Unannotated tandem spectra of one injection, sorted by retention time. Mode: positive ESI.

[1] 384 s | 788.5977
184.0727/66; 185.0755/14; 186.0770/6; 647.5035/4;
783.5729/86; 788.5964/100

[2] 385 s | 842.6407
184.0728/17; 655.5659/20; 782.5705/14; 784.5858/100;
790.5738/6; 840.5739/12; 842.6376/19

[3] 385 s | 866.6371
184.0726/31; 784.5834/60; 808.5849/100; 842.6398/8;
858.5988/84; 866.6315/27

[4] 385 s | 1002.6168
184.0724/14; 784.5840/15; 808.5835/100; 858.5994/23;
866.6304/11; 1002.6098/11

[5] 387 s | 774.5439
184.0735/16; 185.0758/1; 387.2897/32; 388.2615/14;
510.2976/2; 633.5231/11; 746.5710/32; 774.5511/100

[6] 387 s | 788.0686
184.0730/100; 185.0763/37; 186.0775/24; 387.2899/22;
388.2628/7; 633.5239/8; 774.5583/79; 785.1047/5

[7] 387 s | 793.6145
184.0733/43; 185.0762/14; 186.0775/9; 651.5331/11;
652.5366/100; 787.5951/40

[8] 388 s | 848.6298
184.0732/45; 790.5741/100; 834.6012/71; 848.6206/17

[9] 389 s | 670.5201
195.0368/12; 339.2899/13; 625.5179/100; 670.5210/10

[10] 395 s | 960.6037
184.0730/18; 766.5768/71; 860.6149/100; 960.6078/17

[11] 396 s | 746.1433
184.0721/23; 185.0746/6; 508.2801/100

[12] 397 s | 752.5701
365.2643/4; 366.2671/6; 386.2771/8; 387.2796/14;
388.2840/11; 389.2881/6; 508.2809/11; 583.5068/8;
609.5222/9; 610.5254/19; 611.5292/100; 745.5864/22;
746.5704/5

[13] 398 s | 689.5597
264.2657/15; 308.2961/6; 530.5321/38; 548.5416/100;
671.5477/4; 689.5535/76

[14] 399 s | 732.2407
184.0726/99; 185.0759/5; 203.1796/7; 266.2834/17;
269.2242/6; 279.2692/8; 361.2743/100; 364.2613/56;
583.5052/24; 706.5278/5; 724.5281/75

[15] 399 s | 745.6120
184.0725/100; 185.0759/12; 361.2750/19; 364.2632/7;
583.5103/8; 724.5305/24; 731.6066/71; 732.6097/72

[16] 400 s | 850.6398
184.0724/21; 663.5280/6; 772.5905/24; 792.5900/53;
794.5971/7; 804.5900/100; 830.5759/24; 850.6355/17

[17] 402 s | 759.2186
184.0717/30; 327.2890/10; 613.5189/100; 754.5372/63

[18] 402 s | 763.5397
184.0720/100; 185.0748/39; 186.0762/27; 385.2716/5;
386.2751/5; 613.5162/5; 758.5671/10; 759.5753/4;
761.1724/7

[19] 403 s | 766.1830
184.0718/26; 185.0744/11; 186.0767/7; 625.5197/5;
762.5907/8; 763.5946/100

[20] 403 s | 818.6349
184.0720/19; 760.5846/100

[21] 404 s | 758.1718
184.0720/14; 589.5186/100; 730.5436/66

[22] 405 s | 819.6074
184.0723/16; 636.5400/6; 760.5850/10; 761.5887/100;
777.5594/9

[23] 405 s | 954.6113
184.0721/14; 760.5854/100; 761.5870/21; 819.6160/8;
954.6160/26

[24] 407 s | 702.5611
279.2678/7; 337.2747/8; 338.2772/13; 339.2814/7;
365.2657/6; 561.5243/39; 609.5225/100

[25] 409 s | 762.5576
184.0739/70; 185.0768/17; 186.0779/7; 378.2780/45;
385.2748/100; 508.2813/7; 621.5250/24; 745.6213/9;
748.5848/49

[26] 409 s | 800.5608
184.0737/100; 786.6030/54

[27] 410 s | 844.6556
184.0732/23; 786.6016/100; 834.5967/6; 836.6129/70;
838.6213/44; 844.6487/22

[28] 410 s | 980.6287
184.0734/12; 786.6021/100; 836.6099/12; 838.6201/8;
856.5803/6; 980.6287/18

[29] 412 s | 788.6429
184.0729/100; 185.0758/39; 186.0775/17; 387.2903/9;
776.5614/20; 786.1130/10

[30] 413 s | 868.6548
184.0729/13; 810.6015/100; 814.6149/9; 860.6151/5;
868.6546/14

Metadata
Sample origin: Rattus norvegicus
Preparation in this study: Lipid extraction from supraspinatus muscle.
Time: 0 days after surgery
Health: rotator cuff tear
Setting: right shoulder
Material: supraspinatus muscle
Title: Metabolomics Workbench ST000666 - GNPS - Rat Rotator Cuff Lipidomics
